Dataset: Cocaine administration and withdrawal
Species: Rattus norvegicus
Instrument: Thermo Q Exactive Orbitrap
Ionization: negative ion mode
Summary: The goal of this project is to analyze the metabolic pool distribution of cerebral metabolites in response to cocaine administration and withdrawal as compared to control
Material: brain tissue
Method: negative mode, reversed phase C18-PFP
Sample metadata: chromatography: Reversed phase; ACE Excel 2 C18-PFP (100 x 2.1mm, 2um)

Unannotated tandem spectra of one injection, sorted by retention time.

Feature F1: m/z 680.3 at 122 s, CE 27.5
{"Mz": [221.0, 280.9, 304.9, 383.2, 384.1, 407.3, 425.2, 426.1, 485.2, 486.2, 500.3, 569.7, 579.2, 636.3, 650.1, 662.4, 663.4, 664.1],
 "RelativeIntensity": [4, 3, 4, 11, 3, 15, 16, 4, 100, 16, 3, 3, 4, 11, 7, 13, 7, 3]}

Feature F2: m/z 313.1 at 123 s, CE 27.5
{"Mz": [95.9, 231.2, 233.0, 234.1, 268.0],
 "RelativeIntensity": [1, 1, 100, 12, 4]}

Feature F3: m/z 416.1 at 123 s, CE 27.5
{"Mz": [162.1, 192.0, 205.1, 206.1, 223.1, 292.1, 293.3, 310.1, 311.1, 336.1, 338.2, 343.1, 354.0, 355.1, 372.2, 381.1, 398.0, 399.1],
 "RelativeIntensity": [2, 2, 1, 7, 19, 100, 1, 1, 2, 57, 1, 2, 9, 5, 12, 8, 22, 47]}

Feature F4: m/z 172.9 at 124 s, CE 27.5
{"Mz": [79.9, 93.0, 94.0, 109.0, 131.0, 146.0, 154.0, 155.0, 172.9],
 "RelativeIntensity": [5, 16, 1, 2, 1, 16, 4, 1, 100]}

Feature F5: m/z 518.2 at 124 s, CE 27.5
{"Mz": [194.0, 195.1, 323.2],
 "RelativeIntensity": [100, 3, 1]}

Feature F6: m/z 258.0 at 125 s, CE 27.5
{"Mz": [80.0, 80.9, 131.0, 178.0, 179.1, 194.0, 213.1],
 "RelativeIntensity": [2, 7, 2, 100, 11, 2, 1]}

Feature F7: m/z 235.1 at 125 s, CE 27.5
{"Mz": [73.9, 134.0, 138.2, 160.0, 161.0, 191.0, 192.2, 216.9, 220.2],
 "RelativeIntensity": [9, 1, 1, 100, 10, 61, 5, 1, 2]}

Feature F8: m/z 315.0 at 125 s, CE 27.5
{"Mz": [123.0, 152.9, 270.1, 271.3, 297.2],
 "RelativeIntensity": [6, 100, 4, 2, 2]}

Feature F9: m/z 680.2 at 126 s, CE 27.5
{"Mz": [194.1, 221.0, 323.1, 338.1, 352.2, 383.2, 384.1, 407.1, 408.2, 425.0, 426.0, 485.1, 486.1, 605.6, 634.7, 636.2, 661.1, 662.1],
 "RelativeIntensity": [18, 14, 4, 22, 3, 19, 5, 63, 9, 3, 3, 100, 15, 4, 5, 5, 4, 10]}

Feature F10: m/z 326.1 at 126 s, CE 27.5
{"Mz": [101.0, 161.1, 164.1, 205.9, 236.0, 248.1, 266.1, 278.1, 290.2, 308.1],
 "RelativeIntensity": [1, 2, 14, 2, 100, 2, 7, 50, 1, 4]}

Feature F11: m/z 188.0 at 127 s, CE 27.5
{"Mz": [144.1],
 "RelativeIntensity": [100]}

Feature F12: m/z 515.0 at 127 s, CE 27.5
{"Mz": [144.0, 164.1, 188.1, 236.0, 278.1, 326.1],
 "RelativeIntensity": [2, 5, 100, 15, 4, 77]}

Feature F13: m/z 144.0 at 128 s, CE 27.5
{"Mz": [143.3, 143.9],
 "RelativeIntensity": [10, 100]}

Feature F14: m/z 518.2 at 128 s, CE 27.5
{"Mz": [188.0, 189.0, 190.0, 194.0, 195.1, 245.0, 323.0, 327.0, 328.0, 338.0],
 "RelativeIntensity": [2, 1, 1, 100, 4, 2, 32, 1, 2, 2]}

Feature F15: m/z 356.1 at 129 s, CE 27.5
{"Mz": [194.0],
 "RelativeIntensity": [100]}

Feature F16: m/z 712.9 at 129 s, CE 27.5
{"Mz": [356.2],
 "RelativeIntensity": [100]}

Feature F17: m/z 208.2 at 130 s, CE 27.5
{"Mz": [119.0, 120.0, 121.1, 145.0, 146.1, 147.1, 164.0, 165.1, 177.0, 189.0, 190.0, 191.1, 208.1],
 "RelativeIntensity": [4, 20, 9, 4, 7, 1, 100, 4, 2, 3, 6, 2, 1]}

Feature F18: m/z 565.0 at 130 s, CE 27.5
{"Mz": [194.1, 356.1],
 "RelativeIntensity": [6, 100]}

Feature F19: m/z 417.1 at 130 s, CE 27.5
{"Mz": [207.2, 208.1],
 "RelativeIntensity": [7, 100]}

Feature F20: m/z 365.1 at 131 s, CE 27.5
{"Mz": [161.1, 203.1, 245.2, 274.9, 287.1, 305.2, 317.0, 347.1],
 "RelativeIntensity": [2, 20, 2, 100, 3, 8, 30, 4]}

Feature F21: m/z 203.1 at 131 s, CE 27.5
{"Mz": [116.0, 142.0, 158.0, 159.0, 160.0, 173.0, 185.9, 203.1],
 "RelativeIntensity": [29, 12, 16, 100, 5, 2, 30, 1]}

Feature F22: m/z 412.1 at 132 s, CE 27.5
{"Mz": [203.0, 204.1, 207.1, 208.1],
 "RelativeIntensity": [100, 2, 19, 78]}

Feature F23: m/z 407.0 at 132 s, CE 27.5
{"Mz": [203.2],
 "RelativeIntensity": [100]}

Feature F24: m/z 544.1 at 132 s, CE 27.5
{"Mz": [159.2, 203.0],
 "RelativeIntensity": [2, 100]}

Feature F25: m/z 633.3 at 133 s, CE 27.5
{"Mz": [298.1, 429.1, 430.1],
 "RelativeIntensity": [1, 100, 28]}

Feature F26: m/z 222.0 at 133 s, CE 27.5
{"Mz": [178.0],
 "RelativeIntensity": [100]}

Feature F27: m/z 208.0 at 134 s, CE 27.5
{"Mz": [109.0, 119.0, 120.1, 121.1, 145.0, 146.0, 147.0, 162.2, 163.2, 164.1, 165.1, 177.0, 178.1, 179.1, 189.1, 190.2, 191.0, 208.1],
 "RelativeIntensity": [3, 8, 21, 6, 4, 7, 2, 1, 18, 100, 5, 1, 2, 1, 3, 6, 2, 2]}

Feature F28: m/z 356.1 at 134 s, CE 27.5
{"Mz": [194.1],
 "RelativeIntensity": [100]}

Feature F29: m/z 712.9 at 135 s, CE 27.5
{"Mz": [354.1, 356.1, 550.5, 683.3, 694.2, 695.0, 704.4],
 "RelativeIntensity": [2, 100, 1, 1, 1, 2, 1]}

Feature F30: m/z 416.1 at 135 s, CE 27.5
{"Mz": [206.1, 223.0, 372.2, 373.3, 398.0, 399.1, 400.1],
 "RelativeIntensity": [1, 3, 2, 6, 7, 100, 2]}

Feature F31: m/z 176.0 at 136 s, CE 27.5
{"Mz": [113.1, 116.9, 133.2, 148.0, 149.0, 157.1, 175.9],
 "RelativeIntensity": [1, 1, 1, 9, 1, 2, 100]}

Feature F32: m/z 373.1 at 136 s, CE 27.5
{"Mz": [121.0, 148.9, 205.1, 206.1, 223.0, 246.1, 328.2, 355.1, 356.1],
 "RelativeIntensity": [1, 100, 2, 4, 65, 1, 3, 10, 30]}

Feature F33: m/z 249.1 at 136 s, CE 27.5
{"Mz": [74.0, 113.0, 131.0, 174.1, 190.1, 205.0],
 "RelativeIntensity": [3, 4, 100, 8, 1, 3]}

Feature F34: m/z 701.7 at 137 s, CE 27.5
{"Mz": [426.3, 568.1, 581.1, 590.0, 590.9, 633.0, 661.7, 670.3, 671.0, 677.5, 678.5, 679.5, 683.7, 686.6, 692.5, 693.5],
 "RelativeIntensity": [2, 10, 5, 58, 11, 1, 3, 19, 21, 13, 3, 2, 35, 2, 100, 2]}

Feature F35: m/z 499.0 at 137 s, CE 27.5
{"Mz": [249.0],
 "RelativeIntensity": [100]}

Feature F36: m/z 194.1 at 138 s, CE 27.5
{"Mz": [107.0, 121.9, 123.0, 124.0, 134.9, 136.1, 152.1, 194.0],
 "RelativeIntensity": [1, 6, 100, 5, 19, 1, 2, 77]}

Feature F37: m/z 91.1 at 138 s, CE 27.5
{"Mz": [59.0, 71.0, 89.0, 91.0],
 "RelativeIntensity": [7, 10, 5, 100]}

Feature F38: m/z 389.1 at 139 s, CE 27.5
{"Mz": [194.0],
 "RelativeIntensity": [100]}

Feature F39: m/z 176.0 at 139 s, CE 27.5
{"Mz": [113.0, 119.8, 130.9, 147.5, 148.1, 149.1, 157.0, 158.4, 159.2, 175.9],
 "RelativeIntensity": [1, 1, 2, 1, 6, 1, 2, 1, 1, 100]}

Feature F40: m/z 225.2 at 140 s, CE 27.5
{"Mz": [81.0, 82.9, 84.0, 125.0, 130.0, 142.9, 144.0, 153.0, 164.8, 177.1, 181.0, 181.9, 192.1, 197.0, 207.1, 208.2, 209.1, 225.0],
 "RelativeIntensity": [18, 100, 5, 8, 2, 28, 2, 2, 2, 2, 8, 2, 3, 2, 68, 7, 2, 5]}

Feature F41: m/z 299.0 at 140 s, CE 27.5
{"Mz": [124.0, 162.1, 188.0, 198.9, 254.0, 254.9, 255.9, 271.1, 277.3, 280.1, 281.1, 282.0, 283.0],
 "RelativeIntensity": [3, 100, 1, 1, 3, 4, 1, 1, 1, 14, 7, 2, 3]}

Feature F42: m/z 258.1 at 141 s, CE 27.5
{"Mz": [74.0, 126.1, 145.1, 170.1, 178.0, 199.1, 212.2, 214.1, 240.1, 241.1],
 "RelativeIntensity": [2, 2, 2, 3, 7, 100, 2, 2, 10, 1]}

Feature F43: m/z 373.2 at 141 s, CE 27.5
{"Mz": [149.0, 150.0, 206.1, 223.1, 224.2, 245.1, 271.1, 285.1, 286.0, 298.8, 311.1, 312.2, 328.2, 329.2, 340.1, 355.0, 356.1, 357.0],
 "RelativeIntensity": [100, 8, 7, 66, 3, 5, 2, 31, 4, 3, 11, 3, 5, 5, 3, 43, 37, 5]}

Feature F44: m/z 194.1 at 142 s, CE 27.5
{"Mz": [107.0, 122.3, 123.0, 124.0, 128.9, 135.0, 136.1, 136.9, 149.2, 152.0, 163.4, 174.9, 177.0, 179.1, 180.1, 194.0],
 "RelativeIntensity": [2, 9, 100, 6, 1, 27, 3, 2, 1, 2, 1, 2, 2, 3, 1, 66]}

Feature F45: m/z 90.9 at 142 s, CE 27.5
{"Mz": [59.0, 70.9, 89.0, 91.1],
 "RelativeIntensity": [6, 9, 5, 100]}

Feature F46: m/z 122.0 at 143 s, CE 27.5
{"Mz": [77.0, 78.1, 122.0],
 "RelativeIntensity": [1, 11, 100]}

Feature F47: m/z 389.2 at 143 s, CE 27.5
{"Mz": [231.1, 233.1, 234.2, 245.1, 248.1, 263.1, 264.1, 265.2, 277.1, 278.1, 289.0, 290.1, 307.1, 308.3, 309.1, 310.1, 370.1, 374.1],
 "RelativeIntensity": [3, 32, 5, 5, 5, 28, 5, 11, 16, 4, 12, 3, 90, 22, 100, 19, 5, 6]}

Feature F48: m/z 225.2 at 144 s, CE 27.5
{"Mz": [80.9, 82.9, 83.9, 123.1, 125.0, 126.1, 130.0, 143.0, 144.0, 179.3, 180.8, 185.9, 192.1, 195.8, 207.1, 208.1, 209.0],
 "RelativeIntensity": [15, 100, 5, 1, 8, 1, 2, 25, 1, 1, 5, 1, 2, 1, 45, 6, 4]}

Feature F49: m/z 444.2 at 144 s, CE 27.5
{"Mz": [190.1, 192.0, 207.1, 235.9, 283.0, 383.1, 384.2, 400.1, 401.1, 427.0, 428.1],
 "RelativeIntensity": [4, 19, 9, 2, 7, 29, 2, 100, 5, 58, 4]}

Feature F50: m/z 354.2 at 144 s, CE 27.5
{"Mz": [192.0, 193.1],
 "RelativeIntensity": [100, 2]}

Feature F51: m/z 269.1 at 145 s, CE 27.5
{"Mz": [113.0, 124.1, 129.1, 131.1, 150.0, 176.0, 181.1, 194.0, 195.0, 200.9, 207.2, 224.0, 225.1, 226.1, 241.0, 251.1, 252.1, 255.1],
 "RelativeIntensity": [5, 2, 1, 52, 2, 3, 5, 12, 1, 2, 6, 2, 39, 4, 6, 100, 6, 14]}

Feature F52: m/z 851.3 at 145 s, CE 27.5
{"Mz": [272.3, 499.2, 517.2, 719.1, 741.1, 742.0, 750.1, 811.1, 820.0, 820.6, 827.6, 829.1, 830.0, 833.2, 834.1, 836.2, 842.0, 842.9],
 "RelativeIntensity": [5, 18, 5, 7, 30, 7, 14, 13, 75, 90, 6, 26, 14, 100, 17, 5, 49, 6]}

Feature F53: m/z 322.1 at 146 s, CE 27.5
{"Mz": [160.0, 161.0],
 "RelativeIntensity": [100, 8]}

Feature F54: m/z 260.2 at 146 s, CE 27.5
{"Mz": [84.0, 131.0, 132.1, 215.2, 216.2, 217.0, 237.7],
 "RelativeIntensity": [4, 100, 5, 1, 2, 2, 1]}

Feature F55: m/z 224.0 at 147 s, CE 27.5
{"Mz": [191.9],
 "RelativeIntensity": [100]}

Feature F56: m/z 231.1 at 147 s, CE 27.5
{"Mz": [73.9, 75.0, 156.0, 157.0, 187.0, 188.1, 212.9, 214.1],
 "RelativeIntensity": [82, 1, 100, 8, 6, 7, 2, 1]}

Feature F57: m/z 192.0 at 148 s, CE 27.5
{"Mz": [107.0, 120.9, 123.1, 133.1, 147.1, 149.1, 150.0, 151.1, 165.0, 174.1, 175.1, 192.0],
 "RelativeIntensity": [1, 10, 2, 8, 1, 6, 100, 5, 5, 31, 2, 64]}

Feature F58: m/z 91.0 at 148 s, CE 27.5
{"Mz": [59.0, 70.9, 88.9, 91.0],
 "RelativeIntensity": [6, 8, 3, 100]}

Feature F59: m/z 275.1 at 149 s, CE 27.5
{"Mz": [109.0, 127.0, 128.1, 147.0, 147.9, 176.1, 214.0, 229.0, 230.1, 231.1, 232.1, 240.2, 257.3],
 "RelativeIntensity": [11, 100, 2, 17, 2, 1, 1, 2, 3, 21, 3, 1, 1]}

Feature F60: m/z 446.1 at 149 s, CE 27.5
{"Mz": [222.2, 301.2, 334.3, 355.1, 364.2, 366.1, 367.2, 401.2, 402.2, 403.2, 427.0, 428.1],
 "RelativeIntensity": [1, 1, 5, 3, 17, 100, 19, 2, 4, 1, 1, 4]}
